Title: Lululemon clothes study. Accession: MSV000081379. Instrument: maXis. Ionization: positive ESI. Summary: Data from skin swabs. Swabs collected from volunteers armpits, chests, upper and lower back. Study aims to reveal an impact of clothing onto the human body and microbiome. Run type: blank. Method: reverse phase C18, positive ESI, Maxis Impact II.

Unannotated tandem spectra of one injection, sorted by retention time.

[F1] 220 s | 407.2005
strong (>30%): 251.1247 407.2006
medium (5-30%): 193.0918 254.1499 303.1598 309.1637 333.2113 389.1963 389.2256 405.1871

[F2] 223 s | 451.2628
strong (>30%): 449.2487 451.2660
medium (5-30%): 107.0675 151.0834 205.1251 233.0308 245.1353 306.1689 316.2336 433.2615

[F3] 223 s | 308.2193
strong (>30%): 290.2085 308.2178
medium (5-30%): 109.1048 111.0437 115.1115 143.0659 205.1194 209.1509 275.1974 291.1067

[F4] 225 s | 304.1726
strong (>30%): 113.0625
medium (5-30%): 99.0770 137.0589 147.0645 219.1772 253.1439 266.2073 287.0441 287.1757 288.1282

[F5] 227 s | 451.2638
strong (>30%): 431.2236 449.2487 451.2653
medium (5-30%): 123.0449 169.0860 182.0412 243.1250 265.1121 432.2396 449.2046

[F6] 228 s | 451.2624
strong (>30%): 191.1095 451.2664
medium (5-30%): 187.1112 197.1107 203.1451 259.0908 337.2066 416.2451 449.2125 449.2405

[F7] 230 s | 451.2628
strong (>30%): 449.2547 451.2665
medium (5-30%): 148.1218 238.0313 251.1264 266.0904 335.1780 389.2861 431.2214 449.2231

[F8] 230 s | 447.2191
strong (>30%): 129.0475 181.1180 224.1315 227.1275 234.1544 245.1450 315.1409 397.1922 410.2391 431.2383

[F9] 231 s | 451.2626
strong (>30%): 449.2457 451.2661
medium (5-30%): 137.0588 149.1000 184.0725 251.1577 259.1580 431.2400 433.2654 433.3007

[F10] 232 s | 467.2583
strong (>30%): 265.1424 465.2450 467.2649
medium (5-30%): 99.0571 140.0734 153.0506 235.1853 253.1184 258.0180 309.1295

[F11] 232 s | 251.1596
strong (>30%): 251.1603
medium (5-30%): 107.0903 137.0961 158.0902 169.1245 191.0680 230.0915 233.0862 233.1452 249.1356

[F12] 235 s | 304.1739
strong (>30%): 113.0595 137.0607 222.0788 267.1891
medium (5-30%): 117.0448 137.0960 233.1465 272.1534 277.1402 285.1859

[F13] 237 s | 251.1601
strong (>30%): 111.0801 125.0986 233.1506 251.1625
medium (5-30%): 109.0528 133.0998 169.1258 195.1414 207.1380 234.1539

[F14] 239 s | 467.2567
strong (>30%): 152.9274 182.0947 183.1038 251.1227 309.1732 465.2574 465.2715 467.2624
medium (5-30%): 221.1213 245.1502

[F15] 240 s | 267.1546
strong (>30%): 267.1553
medium (5-30%): 165.1129 167.1097 179.1404 193.1636 207.1444 209.1297 231.1367 249.1456 257.1204

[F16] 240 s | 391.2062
strong (>30%): 135.0498 389.1863 391.2080
medium (5-30%): 152.0499 194.0225 245.1228 328.1303 337.6828 359.2453 374.2713

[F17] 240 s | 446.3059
strong (>30%): 194.0225 226.1009 245.1308 247.0972 259.0912 392.2509 393.2600 411.2561 431.2610 431.2863

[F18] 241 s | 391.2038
strong (>30%): 391.2092
medium (5-30%): 201.1298 203.1281 248.1475 258.0981 259.1017 277.1671 363.1244 389.1930 389.2567

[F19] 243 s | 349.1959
strong (>30%): 349.1966
medium (5-30%): 125.0985 151.1053 169.0920 198.0480 211.1034 234.0654 276.1991 287.0670 333.1887

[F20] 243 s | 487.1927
strong (>30%): 261.1106 325.1414
medium (5-30%): 163.0790 190.0561 231.1053 307.1521 309.2043 326.1437 327.1544 485.2313

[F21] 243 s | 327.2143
strong (>30%): 127.0762 131.0867 143.1063 169.1205 231.1345 267.1577 290.1864 291.1982 309.2075
medium (5-30%): 108.0899

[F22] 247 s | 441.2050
strong (>30%): 441.2080
medium (5-30%): 123.0427 183.1004 184.0702 218.0821 261.1102 297.1664 299.0920 408.2787 415.1197

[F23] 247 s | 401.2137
strong (>30%): 125.0992 157.0856 189.1104 227.1310 401.2141
medium (5-30%): 183.1123 229.1354 245.1463 251.1141 313.1822

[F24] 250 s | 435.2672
strong (>30%): 435.2715
medium (5-30%): 105.0702 186.8282 219.0654 251.1172 361.2260 433.2256 433.2422 433.2551 433.2685

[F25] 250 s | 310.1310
strong (>30%): 85.0672 99.0444 109.1134 122.0968 125.1003 143.0544 151.1107 163.1098 223.1311 293.1668

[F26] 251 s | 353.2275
strong (>30%): 353.2289
medium (5-30%): 101.0232 137.0974 167.0735 197.1360 223.0744 231.1715 281.1092 301.0927 336.2238

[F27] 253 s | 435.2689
strong (>30%): 435.2679
medium (5-30%): 161.0941 179.0360 191.1093 209.0763 228.0840 376.1837 401.2406 418.2652 433.2529

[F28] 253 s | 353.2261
strong (>30%): 351.2150 353.2279
medium (5-30%): 87.0456 107.0882 159.1200 162.0991 223.1752 236.1024 319.1943 344.1719

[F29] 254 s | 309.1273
strong (>30%): 309.1285
medium (5-30%): 125.0941 127.1090 135.1142 161.0965 173.1272 177.1277 262.1640 263.1225 293.1696

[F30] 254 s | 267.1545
strong (>30%): 267.1559
medium (5-30%): 105.0352 109.0653 131.0799 167.0938 169.1284 189.1294 199.1061 249.1826 265.1389

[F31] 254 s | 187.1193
strong (>30%): 187.1181
medium (5-30%): 95.0860 97.1026 163.1097 171.1025 171.1363

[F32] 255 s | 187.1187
strong (>30%): 187.1201
medium (5-30%): 112.9935 133.0988 136.0512 141.0925 158.1504

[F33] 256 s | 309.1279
strong (>30%): 309.1307
medium (5-30%): 125.0898 141.1124 149.0976 187.0975 195.1222 243.1868 266.1129 295.0721 295.1919

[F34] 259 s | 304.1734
strong (>30%): 113.0593 137.0601 217.0829 230.0945 285.0196
medium (5-30%): 115.0604 153.0875 167.0681 177.0881 183.0903

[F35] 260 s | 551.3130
strong (>30%): 104.1067 127.0755 155.0602 184.0714 331.1979 334.6989 343.2233 548.2918 549.3043 551.3207

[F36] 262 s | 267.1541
strong (>30%): 267.1526
medium (5-30%): 93.0677 111.1215 122.1033 123.0791 185.1441 189.1242 244.1225 250.1584 260.1465

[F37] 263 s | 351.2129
strong (>30%): 351.2109
medium (5-30%): 93.0658 163.0743 167.1098 174.0642 175.1062 194.1054 209.1192 254.2032 288.1247

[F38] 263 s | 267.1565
strong (>30%): 267.1550
medium (5-30%): 113.0614 127.1184 179.1084 222.7446 231.1324 249.0796 249.1472 251.1678 260.1469

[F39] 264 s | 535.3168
strong (>30%): 533.3042 535.3224
medium (5-30%): 167.0711 177.0682 207.1406 232.0961 269.1596 487.2794 489.2332 517.3145

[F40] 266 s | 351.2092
strong (>30%): 95.0513 159.1037 175.0722 196.0945 224.1377 252.1217 292.1277 306.2045 331.2290 349.1931

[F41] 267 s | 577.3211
strong (>30%): 209.0927 229.1082 249.1267 337.0973 351.2216 383.1098 403.2242 461.0931 559.2982 575.3101

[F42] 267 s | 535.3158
strong (>30%): 105.0722 137.0582 151.0740 177.0906 183.0988 227.1729 267.1213 419.2726 519.2497 533.3149

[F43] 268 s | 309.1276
strong (>30%): 309.1299
medium (5-30%): 111.0458 159.0758 165.0906 166.9542 183.1118 225.1490 293.2061 299.1258 307.1401

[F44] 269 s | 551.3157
strong (>30%): 141.0862 153.0923 175.1481 213.1135 243.1368 251.1243 351.2061 513.2800 549.3002 551.3230

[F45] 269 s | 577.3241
strong (>30%): 171.1014 213.1123 274.1512 355.2057 377.2581 401.2241 403.2751 541.3127 575.3195 575.3710

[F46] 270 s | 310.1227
strong (>30%): 119.0374 139.1110 166.9545 193.1583 211.1737 217.1550 254.0663 275.2025 293.1705 293.2106

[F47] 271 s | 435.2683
strong (>30%): 435.2707
medium (5-30%): 182.1001 183.1308 201.1489 213.1095 246.1367 335.1472 399.2212 433.2169 433.2533

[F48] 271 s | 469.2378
strong (>30%): 469.2387
medium (5-30%): 143.1066 149.1584 181.1179 239.0985 267.0917 289.0821 363.1659 372.6696 423.2081

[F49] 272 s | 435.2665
strong (>30%): 435.2711
medium (5-30%): 123.1178 133.0370 150.0477 174.0776 177.1282 219.0566 223.1013 335.1404 433.2578

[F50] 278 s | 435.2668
strong (>30%): 435.2714
medium (5-30%): 157.1279 163.0769 199.1487 218.1407 227.1263 335.1881 357.2058 392.1320 433.2467

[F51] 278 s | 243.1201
strong (>30%): 113.0603
medium (5-30%): 114.0672 121.1085 123.0823 182.1647 186.1264 189.1599 207.1470 219.0564 221.1067

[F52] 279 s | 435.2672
strong (>30%): 435.2701
medium (5-30%): 107.0863 127.0704 146.1050 193.0804 219.1420 229.1421 319.1913 399.2403 433.2552

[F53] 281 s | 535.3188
strong (>30%): 335.1789 419.2404 535.3175
medium (5-30%): 238.1391 327.0705 436.7407 477.2822 533.2170 533.2722 533.3110

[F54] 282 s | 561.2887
strong (>30%): 213.1129 227.1264 339.2139 373.1834 383.2028 387.2013 401.2174 525.2559 543.2886
medium (5-30%): 403.2372

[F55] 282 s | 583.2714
strong (>30%): 439.2536 441.7489 580.3536 583.2745
medium (5-30%): 207.1041 263.1360 298.1741 339.1222 362.1916 563.3188

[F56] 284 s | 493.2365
strong (>30%): 493.2396
medium (5-30%): 191.1066 203.1138 205.0826 255.1152 275.1184 371.1831 378.1912 491.2590 491.3020

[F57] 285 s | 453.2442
strong (>30%): 453.2444
medium (5-30%): 165.0920 207.1411 213.1427 229.1229 245.1409 437.2739 451.2345 451.2633 451.3052

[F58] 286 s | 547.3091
strong (>30%): 245.1370 355.2119 373.2235 374.2191 387.2004 387.2341 511.2961 529.3047
medium (5-30%): 189.1103 227.1284

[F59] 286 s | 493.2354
strong (>30%): 155.1124 477.2812 491.2808 493.2428
medium (5-30%): 139.1089 190.1225 203.1026 293.1700 308.0995 411.1686

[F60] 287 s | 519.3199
strong (>30%): 119.0854 173.1171 291.1650 403.1760 440.2141 465.3275 469.2967 477.2379 482.2860 517.3228

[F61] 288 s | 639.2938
strong (>30%): 637.3886 639.2983
medium (5-30%): 213.1371 225.0706 258.1909 259.1325 363.1948 451.1894 529.2349 637.3470

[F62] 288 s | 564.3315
strong (>30%): 251.1264 252.2037 275.2012 277.1803 278.1783 302.1717 359.2525 377.1891 511.2931 561.3027

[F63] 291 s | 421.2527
strong (>30%): 421.2567
medium (5-30%): 147.0837 157.0503 176.0763 185.0844 203.0655 231.1682 279.2295 290.1292 419.2373

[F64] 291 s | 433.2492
strong (>30%): 433.2504
medium (5-30%): 157.0878 179.0653 223.1009 245.0660 299.1121 350.1451 352.2096 393.1103 431.2689

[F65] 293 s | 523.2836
strong (>30%): 95.0477 307.1713 521.2719 521.3331
medium (5-30%): 125.0992 216.0580 222.0798 245.1638 354.1461 487.3045

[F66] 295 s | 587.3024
strong (>30%): 123.0810 171.1055 213.1123 227.1283 229.1303 399.1918 401.2212 413.2153 569.2949 570.2955

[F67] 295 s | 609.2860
strong (>30%): 609.2905
medium (5-30%): 213.1180 227.1263 249.1154 324.2206 415.2195 421.1819 423.1997 424.2011 607.3093

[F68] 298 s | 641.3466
strong (>30%): 227.1273 453.2406 641.3461
medium (5-30%): 105.0682 193.1192 455.2234 489.2948 609.3290 639.3039 639.3635

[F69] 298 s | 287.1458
strong (>30%): 113.0601
medium (5-30%): 109.0988 214.0599 215.1715 229.1776 267.0953 267.1279 269.1334 269.2183 287.1422

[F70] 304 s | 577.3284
strong (>30%): 80.0608 107.0492 191.1481 300.1742 371.2166 575.3188 577.3293
medium (5-30%): 126.0965 265.1050 338.2242

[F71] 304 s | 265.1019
strong (>30%): 265.1042
medium (5-30%): 129.0974 151.1084 177.1522 181.0512 192.0884 237.1476 247.1505 249.0860 249.1457

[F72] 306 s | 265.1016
strong (>30%): 265.1048
medium (5-30%): 105.0742 174.0879 176.1541 189.0887 203.1849 206.0936 207.0954 223.1339 255.1027

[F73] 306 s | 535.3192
strong (>30%): 165.0896 311.2063 326.1488 375.1767 533.3060 533.3784 535.3215
medium (5-30%): 167.0735 213.1090 324.6687

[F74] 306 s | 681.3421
strong (>30%): 184.0701 681.3465
medium (5-30%): 107.0842 161.0968 189.1133 227.1229 262.1521 375.2848 494.2494 645.3243

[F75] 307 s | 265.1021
strong (>30%): 265.1026
medium (5-30%): 105.0312 151.0444 151.1178 159.1136 171.0610 231.1410 249.1483 249.1891 250.1489

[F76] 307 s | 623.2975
strong (>30%): 623.3007
medium (5-30%): 168.0658 188.9079 301.1115 419.2353 435.2026 585.3562 620.3260 620.3642 621.3234

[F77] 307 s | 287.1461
strong (>30%): 113.0595
medium (5-30%): 114.0607 127.0733 179.1453 225.0356 226.1004 251.1974 269.1362 271.2213 285.1307

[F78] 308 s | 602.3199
strong (>30%): 189.1155 227.1301 397.2231 583.3083 599.3353
medium (5-30%): 153.0916 228.1304 315.1901 411.2086 413.2162

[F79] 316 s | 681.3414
strong (>30%): 493.2490 681.3499
medium (5-30%): 184.0723 195.0784 241.1608 259.1686 267.1263 415.2585 679.3439 679.3571

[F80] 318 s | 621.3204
strong (>30%): 619.3697 621.3253
medium (5-30%): 125.0989 246.1328 351.2206 380.1929 393.2651 415.2392 433.2201 433.2500

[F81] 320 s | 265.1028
strong (>30%): 265.1057
medium (5-30%): 91.0539 109.0655 125.0966 135.0798 141.1646 165.1665 193.0499 221.2253 226.0857

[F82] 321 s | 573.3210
strong (>30%): 125.0971 189.1135 227.1259 228.1275 268.1377 335.2069 337.1046 397.2223 399.2316 555.3140

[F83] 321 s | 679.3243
strong (>30%): 337.1023 367.2122 677.4417 679.3310
medium (5-30%): 99.0434 123.0426 227.1309 365.1338 365.1959 492.2224

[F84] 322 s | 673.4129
strong (>30%): 227.1268 337.0959 415.2299 622.3176 635.3867
medium (5-30%): 171.1028 292.0867 485.2760 653.3645 658.3594

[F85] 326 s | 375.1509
strong (>30%): 149.0593
medium (5-30%): 105.0358 123.1246 149.0154 150.0646 173.1175 236.1338 274.1094 315.1259 365.1926

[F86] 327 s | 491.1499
strong (>30%): 334.0975
medium (5-30%): 99.0475 105.0315 124.0166 149.0606 160.9898 234.1486 256.1315 273.1604 335.1155

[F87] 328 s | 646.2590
strong (>30%): 149.0601 315.1209 337.1043
medium (5-30%): 316.1266 331.1913 332.1493 335.2219 338.1092 587.2221 629.4081

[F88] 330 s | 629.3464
strong (>30%): 163.1156 183.1014 227.1245 253.1482 337.1057 387.2536 441.2455 595.3619 611.3129 627.2994

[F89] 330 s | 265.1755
strong (>30%): 95.0869 161.1297 218.1202 219.1730 230.0254 246.9218 247.1279 247.1628 253.0554 265.1735

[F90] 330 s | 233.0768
strong (>30%): 97.0322 233.0751
medium (5-30%): 105.0334 128.0586 149.1343 189.1216 191.0739 217.1947 230.0889

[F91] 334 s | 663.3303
strong (>30%): 663.3340
medium (5-30%): 211.0932 228.1310 249.1054 437.2220 438.2132 475.2274 509.2812 625.3495 661.3906

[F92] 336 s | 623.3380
strong (>30%): 623.3403
medium (5-30%): 227.1247 289.2145 305.1425 311.2314 413.2454 415.2264 435.2108 435.2401 621.4061

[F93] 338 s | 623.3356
strong (>30%): 623.3414
medium (5-30%): 93.0736 239.2251 249.1644 293.2125 309.1703 337.1229 435.2333 504.2481 620.3784

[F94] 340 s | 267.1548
strong (>30%): 233.1913 267.1557
medium (5-30%): 184.1023 191.1040 203.1366 205.1939 248.1372 249.1169 251.1610 251.1969

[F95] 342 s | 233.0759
strong (>30%): 101.0233 119.0469 134.0727 157.0856 189.0780 207.1702 215.1278 217.1274

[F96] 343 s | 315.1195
strong (>30%): 149.0593 150.0613 280.2361 283.1574
medium (5-30%): 121.0999 234.1578 259.2195 296.2267 313.2351 313.2739

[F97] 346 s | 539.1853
strong (>30%): 539.1870
weak (<5%): 81.0724 95.0472 151.0638 165.0888 359.6974 415.2320 479.3405 514.9597 521.3586

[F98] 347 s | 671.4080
strong (>30%): 175.1086 653.3962 669.3751 669.4303 671.4033
medium (5-30%): 177.1330 179.1398 319.1889 378.6905 668.3751

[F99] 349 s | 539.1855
strong (>30%): 537.3340 539.1876
medium (5-30%): 125.0961 135.0815 207.0688 208.0931 245.1356 279.2288 381.2480 536.3088

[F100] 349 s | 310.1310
strong (>30%): 189.1126 247.2064 291.1911 310.1342
medium (5-30%): 113.0587 126.1228 131.0660 193.1210 263.2028 265.1902
